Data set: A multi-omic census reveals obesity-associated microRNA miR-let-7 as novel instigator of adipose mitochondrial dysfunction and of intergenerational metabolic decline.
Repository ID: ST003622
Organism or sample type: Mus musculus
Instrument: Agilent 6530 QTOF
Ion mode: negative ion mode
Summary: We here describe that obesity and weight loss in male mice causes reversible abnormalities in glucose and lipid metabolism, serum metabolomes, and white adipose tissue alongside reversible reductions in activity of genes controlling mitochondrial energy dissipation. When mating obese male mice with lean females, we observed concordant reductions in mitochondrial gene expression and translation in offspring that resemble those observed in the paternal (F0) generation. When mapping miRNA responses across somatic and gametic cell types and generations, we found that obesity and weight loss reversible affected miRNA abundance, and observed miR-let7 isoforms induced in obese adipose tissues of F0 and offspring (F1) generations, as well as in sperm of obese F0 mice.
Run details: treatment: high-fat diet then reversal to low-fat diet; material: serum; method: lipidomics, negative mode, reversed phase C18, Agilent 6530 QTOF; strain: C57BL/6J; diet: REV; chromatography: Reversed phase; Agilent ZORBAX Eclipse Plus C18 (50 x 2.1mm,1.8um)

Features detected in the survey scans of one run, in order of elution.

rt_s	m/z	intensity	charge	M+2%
331	212.094	1.5e3	-	-
332	747.534	1.7e3	-	-
332	983.017	1.2e3	-	-
333	1660.171	1.7e3	-	-
333	771.526	1.1e3	-	-
333	219.006	1.1e3	-	-
333	977.584	2.2e3	-	-
333	916.594	1.7e3	1	-
333	449.151	1.1e3	-	-
334	802.593	2.1e3	-	-
334	886.568	1.1e3	-	-
334	1661.176	1.6e3	1	-
334	1628.178	1.4e3	1	-
334	1524.098	1.3e3	1	-
335	217.121	2.0e3	-	-
335	776.525	1.1e3	-	-
336	155.000	3.0e3	-	-
336	309.177	1.7e3	-	-
336	449.148	1.2e3	-	-
336	529.463	1.2e3	-	-
336	803.603	1.6e3	-	-
337	300.010	1.5e3	-	-
338	1058.583	1.9e3	1	-
338	285.179	1.7e3	-	-
338	195.084	1.3e3	-	-
338	575.431	1.2e3	-	-
338	453.392	2.3e3	1	-
338	197.048	2.3e3	-	-
338	554.513	1.6e3	-	-
338	908.599	1.2e3	1	-
339	171.132	1.8e3	-	-
339	203.028	1.6e3	-	-
339	353.208	1.2e3	-	-
339	563.464	1.5e3	-	-
339	871.593	1.3e3	-	-
339	320.997	1.2e3	-	-
340	856.603	3.2e3	1	-
340	269.091	1.7e3	-	-
340	475.209	1.5e3	-	-
340	1140.586	1.3e3	1	-
340	644.528	2.3e3	1	-
340	1064.603	1.9e3	1	37
340	984.601	1.3e3	-	-
340	388.028	1.2e3	-	-
340	217.158	1.2e3	-	-
340	254.217	1.1e3	-	-
341	983.012	1.4e3	-	-
341	221.009	1.2e3	-	-
341	101.001	1.8e3	-	-
341	880.602	1.3e3	1	-
341	904.601	1.2e3	-	-
342	143.990	2.9e3	-	-
342	335.033	1.4e3	-	-
342	224.023	2.7e3	-	-
342	225.003	2.1e3	-	-
342	1482.905	2.0e3	1	52
342	209.003	1.4e3	-	-
342	422.131	1.3e3	-	-
342	456.992	1.2e3	-	-
342	373.010	1.2e3	-	-
343	829.627	3.2e3	-	-
343	469.027	2.3e3	-	-
343	113.070	2.1e3	-	-
343	253.031	1.7e3	-	-
343	195.084	1.3e3	-	-
343	276.992	1.2e3	-	-
343	545.014	1.1e3	-	-
343	306.025	2.4e3	-	-
343	780.518	2.4e3	1	-
343	992.528	1.5e3	1	-
344	910.522	2.8e3	1	-
344	291.006	2.3e3	-	-
344	341.110	1.7e3	-	-
344	269.244	1.7e3	-	-
344	776.561	1.3e3	1	-
344	753.526	1.2e3	-	-
344	297.085	1.1e3	-	-
344	798.528	2.1e3	1	-
344	858.550	1.4e3	-	-
344	747.809	1.3e3	-	-
344	647.454	1.3e3	-	-
345	876.609	3.2e3	-	-
345	116.971	1.4e3	-	-
345	1166.601	1.2e3	1	-
345	265.146	2.2e3	-	-
345	886.527	1.9e3	-	-
345	650.496	1.7e3	1	-
345	934.610	1.1e3	1	-
346	1090.615	2.1e3	1	-
346	1084.598	2.1e3	1	-
346	660.523	1.2e3	-	-
346	778.592	2.3e3	1	-
346	701.529	1.9e3	1	-
346	269.092	1.8e3	-	-
346	877.613	1.7e3	-	-
346	572.478	1.4e3	1	51
347	582.507	1.5e3	-	-
347	599.527	1.3e3	-	-
347	1002.596	3.2e3	1	-
347	374.990	2.0e3	-	-
347	821.574	2.0e3	-	-
348	788.615	1.6e3	1	-
348	202.030	1.2e3	-	-
349	217.164	1.2e3	-	-
349	912.583	1.1e3	-	-
349	928.827	1.1e3	-	-
349	904.626	2.7e3	1	29
350	653.467	3.1e3	1	-
350	156.026	1.5e3	-	-
350	212.095	1.4e3	-	-
350	806.532	2.3e3	1	-
350	292.021	1.9e3	-	-
351	584.508	1.7e3	-	-
351	155.003	2.0e3	-	-
352	812.623	1.9e3	-	-
352	128.033	1.3e3	-	-
352	221.007	1.1e3	-	-
352	752.597	2.3e3	-	-
352	186.038	1.5e3	-	-
353	726.537	2.9e3	-	-
353	833.606	2.4e3	-	-
353	929.626	1.9e3	-	-
354	900.611	1.4e3	-	-
354	753.601	1.3e3	-	-
354	219.003	1.3e3	-	-
354	511.349	2.2e3	-	-
354	873.609	1.1e3	-	-
355	802.604	1.6e3	1	-
355	292.053	1.5e3	-	-
355	288.008	1.5e3	-	-
355	1026.594	2.5e3	1	-
355	923.590	2.2e3	-	-
355	353.209	1.2e3	-	-
356	821.581	1.3e3	-	-
356	195.084	1.5e3	-	-
357	269.087	1.4e3	-	-
357	817.637	3.4e3	-	-
357	751.544	3.0e3	-	-
357	171.132	1.9e3	-	-
357	212.098	1.4e3	-	-
357	674.512	1.1e3	-	-
358	1108.600	1.4e3	1	-
358	309.179	1.3e3	-	-
358	1114.615	1.6e3	1	38
359	779.620	2.1e3	1	-
359	840.599	1.2e3	1	-
359	886.614	1.1e3	1	-
359	154.999	2.5e3	-	-
359	800.623	1.7e3	-	-
359	475.207	1.6e3	-	-
359	221.017	1.2e3	-	-
359	1190.602	1.1e3	-	-
360	219.006	1.3e3	-	-
360	772.620	2.8e3	-	-
360	269.241	1.5e3	-	-
361	740.601	1.7e3	-	-
361	920.636	1.7e3	1	-
361	906.559	1.6e3	-	-
361	736.527	1.6e3	-	-
361	265.146	2.2e3	-	-
361	622.541	1.7e3	1	-
362	976.625	3.2e3	1	25
362	369.301	2.5e3	1	-
362	225.005	1.9e3	-	-
362	467.405	1.3e3	-	-
362	221.005	1.3e3	-	-
363	902.603	2.7e3	1	-
363	1058.628	1.3e3	1	44
363	1007.659	1.2e3	-	-
363	925.656	2.8e3	-	-
363	760.527	2.6e3	1	-
363	369.297	2.6e3	-	-
363	637.467	1.7e3	-	-
364	878.564	1.6e3	-	-
364	101.000	1.4e3	-	-
364	353.206	1.3e3	-	-
364	212.097	1.2e3	-	-
364	852.606	1.1e3	-	-
364	770.604	2.4e3	1	-
364	269.244	1.8e3	-	-
364	450.361	1.2e3	-	-
364	219.003	1.2e3	-	-
364	254.218	1.2e3	-	-
365	1189.754	2.4e3	1	43
365	171.133	1.5e3	-	-
365	321.000	1.2e3	-	-
365	874.585	1.2e3	-	-
365	381.296	1.1e3	-	-
365	1012.554	2.5e3	1	28
365	1110.614	1.5e3	-	-
365	1006.542	1.2e3	1	-
366	826.639	3.1e3	-	-
366	796.583	2.1e3	-	-
366	1028.611	2.2e3	-	-
366	642.564	2.0e3	1	-
366	830.533	1.8e3	-	-
366	924.590	1.6e3	-	-
366	422.130	1.4e3	-	-
366	365.261	1.1e3	-	-
367	195.082	1.4e3	-	-
367	597.348	1.2e3	1	-
367	773.559	2.7e3	-	-
367	827.640	1.4e3	-	-
367	335.032	1.4e3	-	-
367	582.541	1.3e3	-	-
367	797.588	1.2e3	-	-
367	202.032	1.2e3	-	-
368	1116.631	2.1e3	1	34
368	101.001	2.0e3	-	-
368	762.542	1.5e3	-	-
368	782.531	1.5e3	-	-
368	1029.615	1.4e3	-	-
368	1192.613	1.3e3	1	-
368	830.617	1.2e3	-	-
368	1198.632	1.1e3	1	-
368	798.638	2.2e3	1	-
368	856.619	1.5e3	-	-
368	393.371	1.3e3	-	-
369	221.007	1.2e3	-	-
369	157.083	1.1e3	-	-
369	253.030	1.9e3	-	-
369	610.538	1.6e3	1	-
369	309.174	1.5e3	-	-
370	241.215	1.7e3	-	-
370	580.395	1.1e3	-	-
370	319.229	1.3e3	-	-
370	365.265	1.2e3	-	-
371	565.445	2.8e3	1	-
371	940.627	1.9e3	1	-
371	353.208	1.4e3	-	-
371	817.580	1.3e3	-	-
371	874.579	1.3e3	-	-
371	702.541	3.3e3	1	21
371	292.031	1.5e3	-	-
372	793.557	2.7e3	-	-
372	283.031	2.1e3	-	-
372	773.576	1.8e3	-	-
372	595.538	1.6e3	-	-
372	931.629	1.4e3	-	-
373	906.625	2.0e3	-	-
373	1012.630	1.5e3	-	-
373	775.569	1.4e3	-	-
373	212.099	1.3e3	-	-
373	292.024	1.3e3	-	-
373	833.585	1.1e3	-	-
373	822.583	2.3e3	-	-
373	1635.235	1.1e3	1	-
374	772.584	2.7e3	1	-
374	876.624	2.4e3	1	-
374	900.600	2.0e3	1	-
374	1005.616	1.8e3	-	-
374	365.031	1.3e3	-	-
374	667.509	1.1e3	-	-
374	847.944	1.8e3	-	-
374	157.085	1.1e3	-	-
374	969.610	2.9e3	1	29
374	1092.630	2.8e3	1	28
374	1168.618	1.5e3	1	-
374	907.627	1.2e3	-	-
374	1634.231	1.2e3	-	-
375	1004.612	2.6e3	-	-
375	1174.635	1.3e3	1	-
375	824.577	1.2e3	-	-
375	463.377	1.1e3	-	-
375	952.650	3.2e3	-	-
375	1086.615	2.0e3	1	28
375	221.004	1.2e3	-	-
376	769.559	2.3e3	1	-
376	828.645	1.4e3	-	-
376	904.584	1.3e3	-	-
376	830.628	2.2e3	-	-
376	852.613	1.5e3	1	-
376	171.131	1.5e3	-	-
376	253.139	1.1e3	-	-
377	1033.679	1.4e3	-	-
377	804.630	1.3e3	1	-
377	796.620	1.4e3	1	-
377	880.642	1.4e3	1	-
378	179.055	2.0e3	-	-
378	878.625	2.7e3	1	-
378	269.088	2.2e3	-	-
378	415.304	1.5e3	-	-
379	209.002	2.1e3	-	-
379	875.652	1.4e3	-	-
379	913.655	1.1e3	-	-
379	836.622	1.4e3	1	-
380	858.655	3.0e3	-	-
380	253.031	1.8e3	-	-
380	579.398	1.8e3	-	-
380	475.210	1.4e3	-	-
380	101.003	1.9e3	-	-
380	800.621	1.7e3	-	-
380	150.998	1.7e3	-	-
380	297.084	1.2e3	-	-
380	247.169	1.1e3	-	-
381	790.594	3.3e3	1	-
381	291.185	2.6e3	-	-
381	154.998	1.9e3	-	-
381	786.643	1.5e3	1	-
381	306.027	2.6e3	-	-
382	223.138	2.1e3	-	-
382	292.028	1.1e3	-	-
382	859.661	1.9e3	-	-
382	247.167	1.6e3	-	-
383	1085.722	3.0e3	1	36
383	285.180	2.6e3	-	-
383	340.124	1.9e3	-	-
383	335.033	1.7e3	-	-
383	824.631	1.5e3	-	-
383	793.571	1.5e3	1	-
383	822.627	1.3e3	1	-
383	1021.671	1.1e3	-	-
384	1020.556	2.5e3	-	-
384	808.548	2.2e3	1	-
384	939.669	2.1e3	-	-
385	938.556	3.3e3	1	-
385	792.564	2.7e3	1	33
385	900.664	2.2e3	1	43
385	886.546	1.5e3	1	-
385	997.556	1.4e3	-	-
385	1556.187	1.4e3	1	81
385	1102.557	1.3e3	1	-
385	826.633	2.8e3	1	-
385	221.000	1.4e3	-	-
385	1102.569	1.1e3	1	-
386	862.635	2.6e3	1	-
386	859.672	2.0e3	-	-
386	884.640	1.6e3	-	-
386	481.423	2.3e3	-	-
386	996.554	2.2e3	-	-
386	1532.183	1.2e3	1	-
386	908.638	1.1e3	-	-
386	1078.562	1.1e3	-	-
387	819.610	3.0e3	-	-
387	900.673	2.2e3	-	-
387	531.440	1.4e3	-	-
387	546.457	1.2e3	-	-
387	810.562	2.9e3	1	22
388	940.597	2.9e3	-	-
388	291.197	2.8e3	-	-
388	288.013	1.6e3	-	-
388	626.565	1.9e3	-	-
388	225.009	1.4e3	-	-
388	892.592	1.3e3	-	-
388	297.082	1.2e3	-	-
389	545.453	2.3e3	-	-
389	319.228	1.5e3	-	-
389	852.634	1.5e3	1	-
389	1104.574	1.4e3	1	-
389	376.100	1.6e3	-	-
389	353.202	1.5e3	-	-
390	305.214	2.9e3	-	-
390	277.182	2.6e3	-	-
390	916.574	2.3e3	1	29
390	353.203	1.8e3	-	-
390	600.508	1.6e3	1	49
390	755.594	1.3e3	-	-
390	1022.572	2.8e3	1	-
390	800.563	1.9e3	-	-
390	1118.658	1.3e3	1	-
390	174.004	1.3e3	-	-
390	564.530	1.1e3	-	-
391	998.566	1.8e3	1	30
391	875.641	1.3e3	-	-
392	955.644	2.7e3	-	-
392	154.998	2.0e3	-	-
392	1036.642	1.8e3	1	-
392	309.174	2.1e3	-	-
392	101.000	1.6e3	-	-
392	721.569	1.2e3	-	-
392	325.180	1.1e3	-	-
393	563.464	1.7e3	-	-
393	942.617	1.1e3	-	-
393	1002.641	1.1e3	-	-
393	924.670	3.3e3	-	-
393	878.647	2.5e3	1	-
393	482.150	1.3e3	-	-
393	423.144	1.1e3	-	-
394	746.549	1.5e3	-	-
394	403.003	1.3e3	-	-
394	956.656	2.2e3	1	30
394	979.646	1.4e3	-	-
394	233.027	1.3e3	-	-
395	925.671	1.9e3	-	-
395	794.571	1.3e3	-	-
395	113.070	2.7e3	-	-
395	672.558	1.2e3	-	-
395	464.013	1.2e3	-	-
395	363.251	1.1e3	-	-
396	978.643	2.1e3	-	-
396	802.577	1.9e3	-	-
396	234.972	1.4e3	-	-
396	722.553	1.3e3	-	-
396	899.656	2.0e3	-	-
397	581.428	2.3e3	-	-
397	1173.687	1.5e3	1	-
397	311.166	1.2e3	-	-
397	449.004	1.1e3	-	-
397	1091.682	2.6e3	1	-
397	1003.663	2.0e3	-	-
